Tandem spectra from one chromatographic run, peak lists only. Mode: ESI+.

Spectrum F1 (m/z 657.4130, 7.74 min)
278.269 (0.11) 325.167 (0.08) 337.168 (0.08) 338.173 (0.07) 339.182 (0.52) 340.187 (0.17) 341.198 (0.19) 343.180 (0.23) 343.211 (0.08) 344.179 (0.06)
355.179 (0.68) 356.181 (0.21) 357.194 (0.16) 371.174 (0.06) 373.188 (0.10) 516.511 (0.12) 534.522 (0.19) 654.384 (0.10) 654.569 (0.14) 655.397 (1.00)
655.574 (0.08) 657.412 (0.86)

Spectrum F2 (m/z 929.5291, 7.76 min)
184.052 (0.01) 307.216 (0.01) 566.547 (0.01) 653.314 (0.05) 654.316 (0.03) 655.320 (0.01) 679.333 (0.05) 680.339 (0.01) 681.348 (0.01) 767.475 (0.01)
768.477 (0.01) 926.699 (0.01) 929.530 (1.00)

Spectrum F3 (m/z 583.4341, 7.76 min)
119.057 (0.25) 121.072 (0.30) 131.058 (0.25) 133.073 (0.30) 135.090 (0.30) 145.076 (0.30) 147.091 (0.26) 149.106 (0.36) 159.093 (0.47) 161.109 (0.42)
173.110 (0.26) 175.125 (0.34) 185.111 (0.22) 187.127 (0.28) 199.128 (0.29) 215.161 (0.23) 241.178 (0.38) 259.191 (0.35) 307.215 (0.69) 333.232 (0.55)
511.210 (0.21) 583.435 (1.00)

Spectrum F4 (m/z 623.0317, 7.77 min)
289.931 (0.04) 331.944 (0.08) 333.939 (0.04) 351.951 (0.06) 393.962 (0.12) 413.970 (0.10) 415.965 (0.11) 455.984 (0.14) 475.987 (0.16) 477.984 (0.27)
478.985 (0.04) 540.003 (0.75) 541.005 (0.09) 558.014 (0.23) 623.031 (1.00)

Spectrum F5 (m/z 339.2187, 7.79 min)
85.068 (0.06) 93.037 (0.05) 127.047 (0.05) 135.055 (0.06) 135.090 (0.07) 147.091 (0.09) 149.104 (0.05) 163.088 (0.05) 163.124 (0.06) 173.108 (0.07)
183.085 (0.05) 207.051 (0.07) 226.118 (0.05) 337.208 (0.10) 339.220 (1.00)

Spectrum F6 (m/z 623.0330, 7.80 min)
269.922 (0.04) 289.928 (0.05) 291.925 (0.04) 331.943 (0.08) 333.939 (0.04) 337.169 (0.04) 351.951 (0.08) 353.948 (0.04) 393.964 (0.19) 413.971 (0.13)
415.966 (0.09) 455.983 (0.14) 457.978 (0.07) 475.989 (0.18) 477.986 (0.30) 478.983 (0.04) 540.003 (0.86) 541.005 (0.08) 558.016 (0.22) 621.393 (0.04)
623.031 (1.00)

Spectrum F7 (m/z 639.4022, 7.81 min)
109.033 (0.03) 186.044 (0.06) 187.053 (0.05) 262.236 (0.06) 270.107 (0.04) 297.193 (0.07) 322.181 (0.04) 323.187 (0.32) 324.194 (0.38) 325.200 (0.15)
337.168 (0.08) 338.175 (1.00) 339.182 (0.97) 340.185 (0.24) 341.198 (0.09) 353.166 (0.05) 355.175 (0.06) 357.193 (0.05) 500.479 (0.12) 518.491 (0.10)
637.386 (0.14) 639.400 (0.65)

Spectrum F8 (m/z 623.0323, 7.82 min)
289.931 (0.05) 290.917 (0.04) 331.943 (0.08) 339.181 (0.04) 351.949 (0.05) 393.963 (0.16) 413.967 (0.08) 415.967 (0.09) 455.983 (0.16) 457.979 (0.04)
475.992 (0.13) 477.986 (0.27) 478.984 (0.04) 540.004 (0.82) 541.010 (0.09) 558.016 (0.25) 623.032 (1.00)

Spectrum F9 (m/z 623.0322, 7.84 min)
269.921 (0.04) 287.936 (0.04) 289.929 (0.04) 331.944 (0.08) 351.952 (0.08) 355.179 (0.04) 393.965 (0.16) 413.970 (0.10) 415.966 (0.10) 455.983 (0.14)
457.980 (0.04) 475.989 (0.15) 477.987 (0.28) 540.003 (0.81) 541.007 (0.08) 558.015 (0.28) 621.396 (0.05) 623.031 (1.00)

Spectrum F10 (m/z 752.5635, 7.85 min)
95.054 (0.05) 104.075 (0.05) 119.057 (0.05) 121.072 (0.05) 132.075 (0.05) 133.075 (0.05) 147.093 (0.07) 184.053 (0.36) 203.160 (0.10) 269.213 (0.07)
294.306 (0.11) 307.286 (0.12) 330.267 (0.06) 361.264 (1.00) 362.268 (0.32) 392.285 (0.30) 393.288 (0.09) 437.197 (0.05) 611.532 (0.09) 612.539 (0.07)
749.581 (0.16) 750.581 (0.12)

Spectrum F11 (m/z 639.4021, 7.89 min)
84.996 (0.02) 133.074 (0.03) 175.089 (0.02) 186.044 (0.06) 262.239 (0.04) 268.132 (0.03) 270.109 (0.04) 297.192 (0.04) 323.186 (0.17) 324.196 (0.21)
325.199 (0.05) 337.169 (0.05) 338.175 (1.00) 339.182 (0.77) 340.185 (0.14) 341.194 (0.06) 353.163 (0.03) 355.181 (0.05) 500.480 (0.06) 518.492 (0.08)
637.388 (0.11) 639.402 (0.59)

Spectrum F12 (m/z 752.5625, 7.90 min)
93.037 (0.06) 95.053 (0.06) 104.075 (0.05) 119.056 (0.05) 121.071 (0.07) 133.074 (0.06) 145.075 (0.05) 157.078 (0.06) 184.053 (0.39) 196.052 (0.05)
203.160 (0.12) 269.212 (0.08) 294.301 (0.09) 307.289 (0.17) 361.264 (1.00) 362.267 (0.31) 392.286 (0.26) 393.286 (0.10) 440.311 (0.11) 611.537 (0.10)
749.577 (0.16) 750.582 (0.08)

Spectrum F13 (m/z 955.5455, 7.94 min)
184.048 (0.01) 333.233 (0.01) 338.173 (0.01) 339.182 (0.01) 340.192 (0.01) 347.089 (0.01) 355.178 (0.01) 517.279 (0.01) 638.397 (0.01) 639.400 (0.01)
640.401 (0.01) 641.418 (0.01) 679.332 (0.09) 680.336 (0.03) 681.344 (0.01) 793.494 (0.01) 794.498 (0.01) 953.526 (0.01) 955.545 (1.00)

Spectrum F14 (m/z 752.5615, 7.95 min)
95.053 (0.09) 104.075 (0.08) 105.039 (0.08) 119.057 (0.10) 121.072 (0.06) 133.073 (0.07) 175.126 (0.07) 184.052 (0.29) 185.055 (0.07) 185.112 (0.06)
203.160 (0.11) 269.213 (0.07) 294.302 (0.11) 307.290 (0.13) 361.266 (1.00) 362.270 (0.23) 392.285 (0.28) 393.287 (0.07) 611.532 (0.10) 749.498 (0.06)
749.579 (0.16) 750.586 (0.12)

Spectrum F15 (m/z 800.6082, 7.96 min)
86.063 (0.02) 104.076 (0.16) 105.079 (0.01) 124.971 (0.04) 132.075 (0.06) 147.091 (0.01) 178.084 (0.02) 184.052 (1.00) 185.056 (0.08) 186.056 (0.03)
361.264 (0.01) 440.319 (0.01) 544.354 (0.01) 796.624 (0.02) 797.508 (0.01) 797.542 (0.01) 797.626 (0.06) 798.635 (0.06) 800.608 (0.96)

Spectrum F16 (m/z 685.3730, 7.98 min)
188.023 (0.15) 311.149 (0.33) 323.186 (0.20) 325.129 (0.95) 325.205 (0.13) 326.135 (0.15) 337.165 (0.21) 338.175 (0.25) 339.147 (0.19) 339.182 (0.36)
353.164 (0.28) 353.197 (0.14) 355.179 (1.00) 356.184 (0.31) 357.186 (0.17) 369.158 (0.17) 369.194 (0.13) 371.176 (0.37) 641.384 (0.20) 682.596 (0.47)
683.394 (0.23) 683.603 (0.25)

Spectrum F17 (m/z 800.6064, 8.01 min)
86.063 (0.01) 104.076 (0.18) 124.971 (0.02) 132.075 (0.07) 133.074 (0.01) 178.087 (0.01) 184.052 (1.00) 185.056 (0.11) 186.056 (0.02) 361.265 (0.01)
796.630 (0.02) 797.633 (0.07) 798.592 (0.03) 798.635 (0.05) 800.607 (0.95)

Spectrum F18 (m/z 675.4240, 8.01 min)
191.047 (0.45) 231.083 (0.31) 311.185 (0.21) 325.130 (0.24) 339.184 (0.74) 340.187 (0.22) 341.195 (0.56) 343.179 (0.39) 343.215 (0.73) 355.179 (1.00)
356.183 (0.39) 357.192 (0.35) 359.213 (0.49) 371.174 (0.41) 372.178 (0.27) 373.191 (0.65) 529.516 (0.51) 547.524 (0.33) 548.535 (0.25) 672.396 (0.55)
673.409 (0.93) 675.427 (0.76)

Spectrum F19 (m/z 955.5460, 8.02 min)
184.052 (0.01) 307.212 (0.01) 365.099 (0.01) 639.401 (0.01) 641.418 (0.01) 653.315 (0.09) 654.319 (0.03) 655.320 (0.01) 679.336 (0.01) 705.347 (0.04)
706.354 (0.01) 793.498 (0.01) 794.495 (0.01) 955.546 (1.00)

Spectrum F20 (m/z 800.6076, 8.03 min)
86.063 (0.02) 104.076 (0.16) 105.080 (0.02) 117.041 (0.01) 124.972 (0.01) 132.075 (0.07) 133.076 (0.01) 184.052 (1.00) 185.054 (0.11) 186.056 (0.01)
361.262 (0.02) 371.177 (0.01) 797.506 (0.01) 797.631 (0.07) 798.640 (0.06) 800.609 (0.94)

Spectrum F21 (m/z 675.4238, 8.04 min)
262.238 (0.32) 271.117 (0.24) 325.129 (0.26) 339.182 (0.61) 340.186 (0.32) 341.199 (0.51) 342.204 (0.17) 343.183 (0.20) 343.214 (0.40) 355.178 (0.65)
356.182 (0.17) 357.194 (0.46) 359.210 (0.36) 371.175 (0.39) 373.192 (0.42) 389.181 (0.20) 529.516 (0.53) 547.527 (0.52) 548.531 (0.17) 672.396 (0.60)
673.411 (1.00) 675.431 (0.68)

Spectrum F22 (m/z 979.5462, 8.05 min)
297.177 (0.01) 299.189 (0.01) 333.157 (0.01) 338.172 (0.01) 339.188 (0.01) 341.196 (0.01) 349.152 (0.01) 355.174 (0.01) 373.195 (0.01) 405.131 (0.01)
515.258 (0.01) 663.349 (0.01) 665.365 (0.01) 677.318 (0.08) 678.323 (0.02) 679.321 (0.01) 705.348 (0.06) 706.352 (0.02) 707.346 (0.01) 817.493 (0.02)
818.496 (0.01) 979.546 (1.00)

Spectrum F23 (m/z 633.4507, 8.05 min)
91.021 (0.37) 105.039 (0.33) 119.057 (0.40) 121.071 (0.41) 129.040 (0.28) 131.058 (0.37) 143.060 (0.32) 145.074 (0.43) 147.091 (0.35) 161.108 (0.63)
173.111 (0.43) 183.094 (0.31) 201.144 (0.39) 215.163 (0.29) 239.165 (0.28) 267.197 (0.34) 285.209 (0.28) 331.218 (0.54) 359.249 (0.53) 541.401 (0.27)
593.395 (0.41) 633.448 (1.00)

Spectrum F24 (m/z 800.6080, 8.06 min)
86.062 (0.01) 104.076 (0.16) 124.972 (0.01) 132.076 (0.10) 133.077 (0.02) 178.086 (0.02) 184.052 (1.00) 185.055 (0.12) 186.056 (0.02) 797.528 (0.01)
797.627 (0.05) 798.534 (0.01) 798.631 (0.06) 800.609 (0.99)

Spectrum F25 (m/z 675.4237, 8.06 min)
262.240 (0.31) 271.115 (0.24) 325.130 (0.39) 339.182 (0.70) 340.189 (0.26) 341.198 (0.57) 343.178 (0.26) 343.212 (0.37) 355.179 (0.81) 356.182 (0.42)
357.193 (0.72) 359.211 (0.38) 371.176 (0.44) 372.179 (0.21) 373.192 (0.47) 529.517 (0.61) 530.520 (0.23) 547.527 (0.61) 548.535 (0.29) 672.400 (0.44)
673.409 (1.00) 675.426 (0.76)

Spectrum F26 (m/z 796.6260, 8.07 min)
86.063 (0.01) 104.076 (0.05) 124.970 (0.02) 132.075 (0.02) 161.110 (0.01) 184.052 (1.00) 185.056 (0.07) 201.144 (0.01) 331.218 (0.02) 359.250 (0.01)
794.608 (0.01) 796.625 (0.06)

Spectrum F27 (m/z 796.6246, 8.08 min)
86.062 (0.01) 104.076 (0.04) 124.971 (0.02) 132.074 (0.03) 184.052 (1.00) 185.055 (0.04) 794.609 (0.02) 796.627 (0.06)

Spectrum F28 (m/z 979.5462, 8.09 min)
135.053 (0.05) 184.053 (0.13) 313.166 (0.05) 317.200 (0.06) 333.160 (0.07) 351.168 (0.05) 355.176 (0.06) 357.192 (0.06) 637.385 (0.11) 657.423 (0.05)
659.419 (0.06) 662.358 (0.06) 663.387 (0.06) 663.433 (0.05) 665.365 (0.05) 677.322 (0.06) 678.328 (0.06) 705.354 (0.06) 976.613 (0.06) 977.565 (0.08)
977.613 (0.08) 979.548 (1.00)

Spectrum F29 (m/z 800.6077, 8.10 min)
86.062 (0.03) 104.076 (0.18) 105.079 (0.01) 124.972 (0.02) 132.074 (0.09) 178.084 (0.02) 184.052 (1.00) 185.056 (0.09) 186.056 (0.02) 361.265 (0.02)
544.363 (0.01) 797.525 (0.01) 797.627 (0.04) 798.634 (0.05) 800.607 (0.96)

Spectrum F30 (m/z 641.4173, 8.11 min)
262.239 (0.10) 264.257 (0.04) 280.250 (0.06) 324.194 (0.03) 337.165 (0.03) 338.175 (0.15) 339.180 (0.11) 340.188 (0.03) 353.161 (0.04) 355.179 (0.08)
357.194 (0.16) 358.202 (0.04) 500.480 (0.17) 501.482 (0.04) 502.494 (0.06) 518.490 (0.17) 519.496 (0.04) 520.507 (0.07) 594.398 (0.04) 638.391 (0.14)
639.401 (0.27) 641.418 (1.00)

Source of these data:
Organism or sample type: Sarcophyton glaucum
Acquired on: maXis
Preparation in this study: Dried coral extracted with dichloromethane-methanol (1:1); reverse-phase C18 LC, ESI positive mode on a Bruker maXis QTOF.
Method: C18 reverse phase, ESI positive, maXis
Material: soft coral, dried
Setting: marine, 5-30 m depth
Extract: dichloromethane-methanol (1:1)
Project: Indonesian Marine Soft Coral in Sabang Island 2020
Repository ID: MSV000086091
